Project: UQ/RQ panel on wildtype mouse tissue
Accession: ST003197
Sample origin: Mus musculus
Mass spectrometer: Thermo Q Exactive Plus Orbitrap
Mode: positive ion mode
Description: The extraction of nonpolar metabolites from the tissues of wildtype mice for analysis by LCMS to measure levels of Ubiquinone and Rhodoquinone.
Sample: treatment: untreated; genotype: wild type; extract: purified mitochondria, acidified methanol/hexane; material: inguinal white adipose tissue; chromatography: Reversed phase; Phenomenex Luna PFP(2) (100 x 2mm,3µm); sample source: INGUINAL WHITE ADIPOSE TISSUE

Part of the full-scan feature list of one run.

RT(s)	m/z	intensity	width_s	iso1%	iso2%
584	617.8	1.7e4	1	-	-
584	694.7	1.7e4	2	-	-
584	759.5	1.6e4	1	-	-
584	800.6	1.6e4	2	-	-
584	687.7	1.6e4	2	-	-
584	799.6	1.6e4	2	-	-
584	871.7	1.5e4	4	-	-
584	607.8	1.5e4	2	-	-
584	946.6	1.5e4	4	87	-
584	842.7	1.5e4	1	-	-
584	718.7	1.4e4	1	-	-
584	860.6	1.4e4	2	-	-
584	629.7	1.3e4	1	-	-
584	641.4	4.2e4	1	-	-
584	789.6	2.7e4	6	79	-
584	726.7	1.8e4	2	-	-
584	830.6	1.8e4	3	-	-
584	665.7	1.8e4	1	-	-
584	833.6	1.8e4	2	-	-
584	725.7	1.8e4	2	-	-
584	757.7	1.8e4	1	-	-
584	857.6	1.7e4	2	-	-
584	849.6	1.6e4	2	75	-
584	756.7	1.6e4	2	-	-
584	615.8	1.6e4	1	-	-
584	683.7	1.6e4	2	68	-
584	775.7	1.6e4	2	-	-
584	867.7	1.5e4	2	-	-
584	841.6	1.5e4	2	-	-
584	802.6	1.5e4	3	-	-
584	608.8	1.4e4	2	-	-
584	864.6	1.4e4	2	87	-
584	702.7	1.4e4	2	-	-
584	682.9	1.4e4	2	-	-
584	710.7	1.4e4	2	-	-
584	655.8	1.3e4	1	-	-
584	807.6	2.3e4	2	-	-
584	809.6	2.1e4	7	-	-
584	846.6	1.7e4	3	-	-
584	843.6	1.6e4	2	78	-
584	604.6	1.5e4	0	-	-
584	823.6	1.5e4	2	-	-
584	602.8	1.4e4	3	-	-
584	724.7	1.4e4	2	-	-
584	955.8	2.8e4	2	-	-
584	847.6	2.0e4	2	79	-
584	832.6	1.9e4	3	-	-
584	618.8	1.7e4	3	-	-
584	686.7	1.5e4	1	-	-
584	816.6	1.4e4	3	-	-
584	713.7	1.4e4	1	-	-
584	628.8	1.4e4	2	-	-
584	661.7	1.9e4	2	-	-
584	638.7	1.5e4	1	-	-
584	616.8	1.4e4	2	-	-
584	644.5	1.4e4	4	55	-
584	781.6	1.4e4	3	-	-
584	627.8	1.3e4	2	-	-
584	743.7	1.7e4	2	-	-
584	862.6	1.4e4	2	-	-
585	900.8	4.3e4	2	-	-
585	759.6	2.3e4	3	-	-
585	927.7	1.4e4	3	-	-
585	808.6	3.6e4	3	-	-
585	870.7	1.7e4	3	-	-
585	914.8	1.4e4	5	-	-
585	928.8	9.0e4	5	54	20
585	900.7	4.7e4	3	66	-
585	663.5	3.4e4	3	-	-
585	873.7	3.3e4	5	54	-
585	813.7	1.4e4	3	-	-
586	954.8	5.2e4	5	66	24
586	605.5	5.1e4	1	-	-
586	744.6	4.5e4	7	41	-
586	902.8	3.0e4	4	-	-
586	886.8	2.5e4	6	52	-
586	846.6	2.2e4	2	-	-
586	746.6	1.7e4	9	-	-
586	604.6	1.4e4	1	-	-
586	808.6	4.2e4	3	-	-
586	786.6	3.9e4	6	52	-
586	735.6	3.9e4	5	32	-
586	927.7	1.4e4	1	-	-
586	810.6	6.8e4	8	-	-
586	872.7	5.5e4	4	-	-
586	744.6	3.9e4	1	47	-
586	768.6	2.4e4	8	-	-
586	606.7	1.9e4	2	-	-
586	732.6	1.7e4	8	-	-
586	903.8	1.6e4	3	-	-
586	601.5	1.4e4	8	41	-
586	806.6	4.8e4	7	-	-
586	782.6	3.9e4	4	-	-
586	603.5	3.9e4	3	-	-
586	734.6	8.4e4	1	-	-
586	784.6	3.5e4	10	-	-
586	787.6	1.8e4	3	-	-
586	770.6	1.6e4	8	-	-
586	728.6	1.5e4	6	-	-
586	702.5	2.1e4	5	-	-
586	703.5	1.9e4	5	-	-
587	734.6	8.8e4	6	-	-
587	758.6	6.2e4	9	50	-
587	815.7	1.9e4	3	-	-
587	813.7	1.5e4	8	-	-
587	651.5	1.4e4	4	-	-
587	872.7	4.8e4	5	-	-
587	627.5	2.2e4	13	-	-
587	887.8	1.5e4	3	-	-
587	928.8	6.4e4	4	-	-
587	605.5	5.1e4	1	41	-
587	807.6	2.5e4	4	-	-
587	836.5	7.1e4	10	61	28
587	759.6	3.0e4	6	-	-
587	846.6	2.0e4	3	64	-
588	815.7	1.9e4	3	62	-
588	605.6	4.5e4	1	-	-
588	604.6	1.4e4	1	-	-
588	900.7	3.2e4	2	-	-
588	902.8	2.4e4	3	-	-
588	818.6	1.5e4	2	-	-
588	605.5	4.1e4	1	46	10
588	749.5	2.1e4	14	-	-
588	604.5	1.4e4	6	-	-
589	786.6	2.8e4	1	-	-
589	808.6	2.7e4	13	-	-
589	791.6	2.2e4	6	-	-
589	807.6	2.1e4	4	-	-
589	735.6	3.1e4	1	-	-
589	900.7	2.5e4	1	-	-
589	684.2	1.5e4	4	-	-
590	806.6	3.4e4	1	-	-
590	761.6	6.7e4	1	-	-
590	605.5	4.0e4	3	-	-
591	735.6	2.7e4	1	-	-
591	815.7	1.5e4	1	-	-
591	806.6	3.2e4	2	-	-
591	900.7	2.1e4	2	-	-
592	786.6	2.4e4	11	-	-
592	605.5	3.3e4	2	-	-
592	761.6	6.3e4	2	-	-
593	744.5	2.1e4	1	-	-
593	734.6	5.6e4	1	-	-
593	815.7	1.5e4	3	-	-
593	744.6	2.1e4	3	-	-
594	758.6	3.6e4	2	-	-
594	806.6	2.8e4	1	64	-
594	761.6	5.9e4	2	-	-
594	605.5	3.2e4	2	-	-
594	900.7	2.1e4	2	-	-
594	846.6	1.4e4	9	-	-
595	605.6	2.9e4	1	-	-
595	900.7	2.1e4	4	-	-
596	663.5	5.9e4	12	-	-
596	744.6	2.0e4	2	-	-
596	815.7	1.5e4	1	-	-
597	761.6	5.8e4	2	-	-
597	735.6	2.7e4	6	-	-
598	734.6	5.5e4	12	-	-
598	815.7	1.6e4	2	-	-
598	758.6	3.6e4	3	-	-
598	761.6	6.0e4	2	-	-
599	605.5	2.8e4	1	-	-
599	603.5	2.2e4	5	-	-
599	611.2	1.3e4	7	-	-
599	815.7	1.5e4	2	-	-
599	663.5	7.2e4	3	56	-
599	605.5	2.7e4	1	-	-
600	928.8	2.6e4	1	-	-
600	708.5	1.3e4	8	-	-
601	603.5	1.8e4	0	-	-
601	783.6	1.9e4	17	-	-
601	771.5	2.2e4	4	50	-
601	603.5	1.4e4	1	50	-
602	624.9	1.4e4	1	-	-
602	836.5	2.4e4	1	-	-
602	928.8	2.3e4	2	-	-
602	603.5	1.8e4	1	-	-
603	664.5	4.6e4	2	-	-
603	611.2	1.7e4	9	-	-
603	680.5	1.4e4	8	-	-
603	610.2	2.5e4	13	-	-
603	603.5	1.5e4	0	-	-
603	603.5	1.9e4	2	-	-
604	758.6	3.2e4	3	-	-
604	761.6	4.9e4	1	-	-
604	605.5	2.4e4	2	39	-
605	836.5	2.7e4	3	-	-
605	761.6	5.1e4	1	-	-
605	663.5	7.4e4	6	-	-
605	761.6	5.8e4	1	-	-
606	766.6	2.7e4	32	-	-
606	663.5	7.9e4	1	-	-
606	734.6	5.0e4	2	-	-
606	612.2	1.4e4	2	-	-
607	663.5	8.2e4	1	-	-
607	836.5	3.4e4	3	-	-
607	815.7	1.5e4	3	-	-
608	928.8	3.0e4	6	-	-
608	603.5	2.2e4	2	-	-
